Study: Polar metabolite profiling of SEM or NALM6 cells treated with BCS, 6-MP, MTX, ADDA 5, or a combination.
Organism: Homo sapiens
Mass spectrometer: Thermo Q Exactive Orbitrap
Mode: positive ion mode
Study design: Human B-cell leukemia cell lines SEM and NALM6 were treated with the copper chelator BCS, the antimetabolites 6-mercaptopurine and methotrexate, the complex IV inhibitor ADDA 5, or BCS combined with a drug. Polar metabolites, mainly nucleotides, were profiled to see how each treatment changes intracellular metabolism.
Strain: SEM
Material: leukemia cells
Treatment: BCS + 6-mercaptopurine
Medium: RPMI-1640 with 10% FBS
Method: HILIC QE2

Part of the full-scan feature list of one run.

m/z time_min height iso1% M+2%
719.540 2.24 2.4e5 - -
460.203 2.24 2.0e5 - -
101.107 2.24 2.0e5 - -
771.568 2.24 1.6e5 - -
126.066 2.26 1.7e6 - -
154.097 2.26 1.6e6 - -
156.077 2.26 1.5e6 - -
152.082 2.26 1.0e6 - -
165.077 2.26 9.6e5 - -
183.088 2.26 8.3e5 - -
123.067 2.26 8.1e5 - -
141.077 2.26 7.7e5 - -
134.071 2.26 7.6e5 - -
206.104 2.26 7.3e5 - -
193.108 2.26 7.2e5 - -
175.098 2.26 7.1e5 - -
142.061 2.26 6.8e5 - -
195.088 2.26 6.6e5 - -
131.082 2.26 6.5e5 - -
168.077 2.26 6.4e5 - -
135.066 2.26 5.8e5 - -
209.103 2.26 5.6e5 - -
182.093 2.26 5.5e5 - -
129.066 2.26 5.4e5 - -
169.072 2.26 4.9e5 - -
139.061 2.26 4.8e5 - -
150.066 2.26 4.7e5 - -
168.113 2.26 4.6e5 - -
222.099 2.26 4.4e5 - -
181.072 2.26 4.4e5 - -
177.077 2.26 4.3e5 - -
171.088 2.26 4.2e5 - -
129.102 2.26 4.2e5 - -
210.099 2.26 4.2e5 - -
191.093 2.26 4.0e5 - -
154.061 2.26 4.0e5 - -
213.098 2.26 4.0e5 - -
184.108 2.26 3.8e5 - -
180.088 2.26 3.8e5 - -
184.170 2.26 3.7e5 - -
187.098 2.26 3.2e5 - -
232.119 2.26 3.0e5 - -
205.108 2.26 3.0e5 - -
173.082 2.26 2.8e5 - -
194.093 2.26 2.7e5 - -
248.103 2.26 2.5e5 - -
151.050 2.26 2.4e5 - -
166.061 2.26 2.2e5 - -
198.087 2.26 2.1e5 - -
72.044 2.26 1.6e5 - -
230.175 2.29 6.2e5 - -
73.076 2.29 5.3e5 - -
166.159 2.29 4.3e5 - -
154.990 2.29 3.2e5 - -
130.159 2.29 1.7e5 - -
82.053 2.31 1.2e6 - -
199.119 2.31 4.8e5 - -
400.243 2.31 4.2e5 - -
111.075 2.31 2.4e5 - -
222.032 2.34 1.5e6 - -
283.175 2.34 1.2e6 - -
300.201 2.34 1.2e6 - -
86.084 2.34 7.5e5 - -
99.068 2.34 3.8e5 - -
86.073 2.34 2.8e5 - -
172.133 2.34 2.2e5 - -
124.063 2.36 1.6e6 - -
445.052 2.36 1.6e6 - -
250.118 2.36 1.1e6 - -
151.087 2.36 1.1e6 - -
220.072 2.36 1.1e6 - -
338.098 2.36 1.0e6 - -
256.175 2.36 7.6e5 - -
529.048 2.36 6.8e5 - -
261.087 2.36 4.4e5 - -
178.098 2.36 4.4e5 - -
427.095 2.36 4.2e5 - -
405.139 2.36 3.2e5 - -
506.086 2.36 2.7e5 - -
145.097 2.36 2.5e5 - -
89.060 2.36 2.1e5 - -
279.097 2.39 1.2e6 26 -
198.149 2.39 8.5e5 - -
398.047 2.39 5.0e5 - -
309.107 2.39 3.1e5 - -
179.112 2.39 2.2e5 - -
120.068 2.41 1.7e6 - -
119.082 2.41 1.5e6 - -
107.060 2.41 1.4e6 - -
155.093 2.41 1.4e6 - -
115.087 2.41 1.4e6 - -
240.063 2.41 1.2e6 - -
99.092 2.41 1.1e6 - -
147.055 2.41 9.2e5 - -
144.077 2.41 7.1e5 - -
150.079 2.41 6.8e5 - -
164.082 2.41 6.3e5 - -
75.055 2.41 5.9e5 - -
119.060 2.41 4.7e5 - -
257.076 2.41 4.7e5 - -
99.068 2.41 4.5e5 - -
218.104 2.41 4.2e5 - -
136.051 2.41 4.2e5 - -
159.055 2.41 4.0e5 - -
211.119 2.41 3.8e5 - -
255.061 2.41 3.8e5 - -
85.079 2.41 3.7e5 - -
130.061 2.41 3.6e5 - -
238.130 2.41 3.4e5 - -
127.050 2.41 3.4e5 - -
236.114 2.41 3.1e5 - -
295.092 2.41 3.1e5 - -
108.068 2.41 2.6e5 - -
322.103 2.41 2.6e5 - -
252.109 2.41 2.2e5 - -
97.040 2.41 2.1e5 - -
176.082 2.41 2.0e5 - -
160.108 2.41 1.8e5 - -
114.091 2.49 1.3e6 - -
155.129 2.49 4.0e5 - -
270.146 2.49 2.7e5 - -
191.129 2.49 2.2e5 - -
174.089 2.49 2.2e5 - -
146.071 2.49 1.8e5 - -
768.551 2.51 1.8e6 - -
794.603 2.51 1.7e6 - -
413.125 2.51 1.7e6 - -
746.568 2.51 1.5e6 - -
746.604 2.51 1.4e6 45 -
768.587 2.51 1.4e6 - -
181.108 2.51 1.4e6 - -
377.095 2.51 1.2e6 - -
752.557 2.51 1.2e6 - -
190.098 2.51 1.2e6 - -
100.087 2.51 1.2e6 - -
169.108 2.51 1.1e6 - -
109.076 2.51 1.1e6 - -
718.573 2.51 1.0e6 - -
130.098 2.51 9.5e5 - -
341.141 2.51 9.0e5 - -
706.536 2.51 8.9e5 - -
836.614 2.51 8.0e5 - -
834.599 2.51 7.5e5 - -
183.124 2.51 7.4e5 - -
194.104 2.51 7.1e5 - -
772.582 2.51 6.5e5 - -
774.597 2.51 6.0e5 - -
135.055 2.51 5.7e5 - -
221.092 2.51 5.5e5 - -
744.589 2.51 5.4e5 - -
114.103 2.51 5.2e5 - -
180.124 2.51 5.1e5 - -
168.078 2.51 4.9e5 - -
144.113 2.51 4.5e5 - -
249.087 2.51 4.4e5 - -
169.145 2.51 4.4e5 - -
152.118 2.51 4.0e5 - -
156.113 2.51 3.9e5 - -
412.129 2.51 3.8e5 - -
208.108 2.51 3.7e5 - -
193.078 2.51 3.5e5 - -
226.130 2.51 2.8e5 - -
157.108 2.51 2.7e5 - -
239.086 2.51 2.3e5 - -
146.092 2.51 2.3e5 - -
245.151 2.51 2.1e5 - -
206.092 2.51 2.0e5 - -
138.079 2.51 1.8e5 - -
271.055 2.51 1.7e5 - -
250.130 2.51 1.7e5 - -
169.097 2.53 1.7e6 - -
239.061 2.53 1.2e6 - -
241.082 2.53 7.8e5 - -
226.082 2.53 2.8e5 - -
152.034 2.53 1.9e5 - -
217.108 2.53 1.5e5 - -
91.050 2.56 1.6e5 - -
139.074 2.58 1.6e6 - -
124.096 2.58 3.3e5 - -
137.067 2.58 2.3e5 - -
105.045 2.58 2.1e5 - -
109.063 2.58 1.6e5 - -
124.082 2.61 1.3e6 - -
72.068 2.61 6.3e5 - -
99.068 2.61 5.1e5 - -
169.088 2.61 2.2e5 - -
124.071 2.61 1.9e5 - -
195.135 2.63 2.4e5 - -
196.119 2.66 1.6e6 - -
88.022 2.66 2.4e5 - -
124.099 2.66 2.3e5 - -
433.331 2.66 1.5e5 - -
205.120 2.68 2.9e5 - -
218.140 2.68 2.9e5 - -
126.074 2.68 1.9e5 - -
168.123 2.71 4.0e5 - -
89.060 2.71 3.2e5 - -
103.050 2.71 2.8e5 - -
100.076 2.71 2.2e5 - -
126.085 2.71 1.9e5 - -
